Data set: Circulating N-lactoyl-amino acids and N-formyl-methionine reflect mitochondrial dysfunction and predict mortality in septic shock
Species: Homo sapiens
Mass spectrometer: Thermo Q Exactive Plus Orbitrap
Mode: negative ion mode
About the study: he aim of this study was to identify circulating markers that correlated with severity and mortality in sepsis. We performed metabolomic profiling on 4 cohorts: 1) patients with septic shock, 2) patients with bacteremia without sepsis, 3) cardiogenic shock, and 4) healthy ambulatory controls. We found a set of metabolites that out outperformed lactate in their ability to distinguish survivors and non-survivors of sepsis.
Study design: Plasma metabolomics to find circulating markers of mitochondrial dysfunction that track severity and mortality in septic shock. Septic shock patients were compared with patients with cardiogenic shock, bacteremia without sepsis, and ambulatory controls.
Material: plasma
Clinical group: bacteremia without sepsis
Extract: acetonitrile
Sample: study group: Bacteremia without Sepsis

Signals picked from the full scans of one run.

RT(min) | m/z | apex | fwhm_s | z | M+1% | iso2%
1.57 | 804.575 | 7.0e4 | 7 | - | - | -
1.59 | 302.176 | 6.4e5 | 5 | 1 | 15 | -
1.59 | 167.035 | 5.9e5 | 5 | - | - | -
1.59 | 115.076 | 5.9e5 | 8 | - | - | -
1.59 | 82.954 | 4.0e5 | 6 | - | - | -
1.59 | 455.248 | 3.1e5 | 5 | - | - | -
1.59 | 155.108 | 2.6e5 | 6 | - | - | -
1.59 | 124.991 | 1.9e5 | 5 | - | - | -
1.59 | 232.060 | 1.5e5 | 13 | - | - | -
1.59 | 84.951 | 1.5e5 | 6 | - | - | -
1.59 | 265.075 | 1.4e5 | 6 | - | - | -
1.59 | 227.042 | 1.4e5 | 5 | - | - | -
1.59 | 313.239 | 1.3e5 | 5 | - | - | -
1.59 | 194.046 | 1.3e5 | 3 | - | - | -
1.59 | 315.254 | 1.3e5 | 5 | - | - | -
1.59 | 72.993 | 9.1e4 | 13 | - | - | -
1.59 | 267.091 | 8.8e4 | 25 | - | - | -
1.59 | 387.185 | 7.0e4 | 5 | - | - | -
1.59 | 122.025 | 6.3e4 | 39 | - | - | -
1.61 | 423.170 | 8.3e5 | 3 | - | - | -
1.61 | 201.150 | 8.2e5 | 3 | - | - | -
1.61 | 183.103 | 7.8e5 | 5 | 1 | 12 | -
1.61 | 126.996 | 7.3e5 | 3 | - | - | -
1.61 | 359.089 | 7.1e5 | 3 | - | - | -
1.61 | 163.076 | 6.3e5 | 9 | - | - | -
1.61 | 496.274 | 6.1e5 | 3 | - | - | -
1.61 | 759.566 | 6.1e5 | 5 | 1 | 50 | -
1.61 | 761.582 | 5.7e5 | 7 | 1 | 42 | -
1.61 | 253.145 | 5.5e5 | 5 | - | - | -
1.61 | 211.134 | 5.5e5 | 6 | - | - | -
1.61 | 98.025 | 5.3e5 | 8 | - | - | -
1.61 | 128.035 | 5.0e5 | 7 | - | - | -
1.61 | 121.102 | 4.7e5 | 6 | - | - | -
1.61 | 173.118 | 4.3e5 | 5 | - | - | -
1.61 | 673.257 | 4.2e5 | 3 | 1 | 25 | -
1.61 | 861.550 | 4.2e5 | 3 | 1 | 47 | -
1.61 | 689.252 | 3.6e5 | 3 | - | - | -
1.61 | 431.317 | 3.4e5 | 5 | - | - | -
1.61 | 833.519 | 3.3e5 | 3 | - | - | -
1.61 | 311.223 | 2.9e5 | 7 | - | - | -
1.61 | 361.106 | 2.8e5 | 6 | - | - | -
1.61 | 209.118 | 2.6e5 | 13 | - | - | -
1.61 | 136.892 | 2.4e5 | 6 | - | - | -
1.61 | 733.550 | 2.1e5 | 7 | - | - | -
1.61 | 199.134 | 2.0e5 | 3 | - | - | -
1.61 | 247.155 | 1.8e5 | 6 | - | - | -
1.61 | 128.993 | 1.8e5 | 3 | - | - | -
1.61 | 225.077 | 1.5e5 | 6 | - | - | -
1.61 | 281.620 | 1.4e5 | 5 | - | - | -
1.61 | 562.252 | 1.4e5 | 3 | - | - | -
1.61 | 195.103 | 1.2e5 | 6 | - | - | -
1.61 | 181.087 | 9.9e4 | 16 | - | - | -
1.61 | 356.263 | 9.7e4 | 3 | - | - | -
1.61 | 135.082 | 5.9e4 | 6 | - | - | -
1.61 | 134.061 | 5.4e4 | 8 | - | - | -
1.63 | 182.046 | 6.7e5 | 10 | - | - | -
1.63 | 314.097 | 2.0e5 | 5 | - | - | -
1.63 | 158.871 | 7.8e4 | 5 | - | - | -
1.65 | 691.153 | 6.0e5 | 5 | - | - | -
1.65 | 211.059 | 5.0e5 | 16 | - | - | -
1.65 | 85.030 | 4.0e5 | 16 | - | - | -
1.65 | 185.001 | 2.1e5 | 5 | - | - | -
1.65 | 284.057 | 1.6e5 | 5 | - | - | -
1.65 | 423.239 | 1.4e5 | 8 | - | - | -
1.65 | 886.619 | 1.1e5 | 5 | - | - | -
1.65 | 608.393 | 8.4e4 | 7 | - | - | -
1.65 | 464.315 | 6.5e4 | 5 | - | - | -
1.65 | 222.114 | 6.5e4 | 5 | - | - | -
1.65 | 788.600 | 4.1e4 | 12 | - | - | -
1.67 | 177.040 | 2.0e5 | 12 | - | - | -
1.67 | 628.363 | 1.7e5 | 6 | - | - | -
1.67 | 493.047 | 1.4e5 | 3 | - | - | -
1.67 | 247.083 | 1.4e5 | 7 | - | - | -
1.67 | 295.808 | 7.5e4 | 28 | - | - | -
1.67 | 200.093 | 7.3e4 | 6 | - | - | -
1.67 | 495.044 | 7.0e4 | 6 | - | - | -
1.67 | 221.801 | 6.8e4 | 21 | - | - | -
1.67 | 110.025 | 3.8e4 | 19 | - | - | -
1.69 | 197.082 | 5.9e5 | 10 | 1 | 12 | -
1.69 | 585.331 | 5.4e5 | 5 | 1 | 35 | -
1.69 | 458.003 | 5.3e5 | 3 | - | - | -
1.69 | 460.000 | 5.1e5 | 5 | - | - | -
1.69 | 650.405 | 4.3e5 | 5 | 1 | 32 | -
1.69 | 626.347 | 2.8e5 | 6 | 1 | 42 | -
1.69 | 652.420 | 2.7e5 | 5 | 1 | 37 | -
1.69 | 392.074 | 2.4e5 | 5 | - | - | -
1.69 | 585.353 | 2.3e5 | 5 | - | - | -
1.69 | 506.325 | 2.2e5 | 5 | - | - | -
1.69 | 481.281 | 1.9e5 | 3 | - | - | -
1.69 | 584.358 | 1.6e5 | 5 | - | - | -
1.69 | 129.077 | 1.2e5 | 9 | - | - | -
1.69 | 508.339 | 1.1e5 | 5 | - | - | -
1.69 | 605.322 | 9.5e4 | 5 | - | - | -
1.69 | 423.099 | 8.3e4 | 6 | - | - | -
1.69 | 424.198 | 5.6e4 | 5 | - | - | -
1.71 | 123.902 | 7.0e5 | 17 | - | - | -
1.71 | 89.025 | 5.5e5 | 25 | - | - | -
1.71 | 526.295 | 3.8e5 | 5 | 1 | 32 | -
1.71 | 129.106 | 3.2e5 | 7 | - | - | -
1.71 | 568.362 | 2.9e5 | 6 | - | - | -
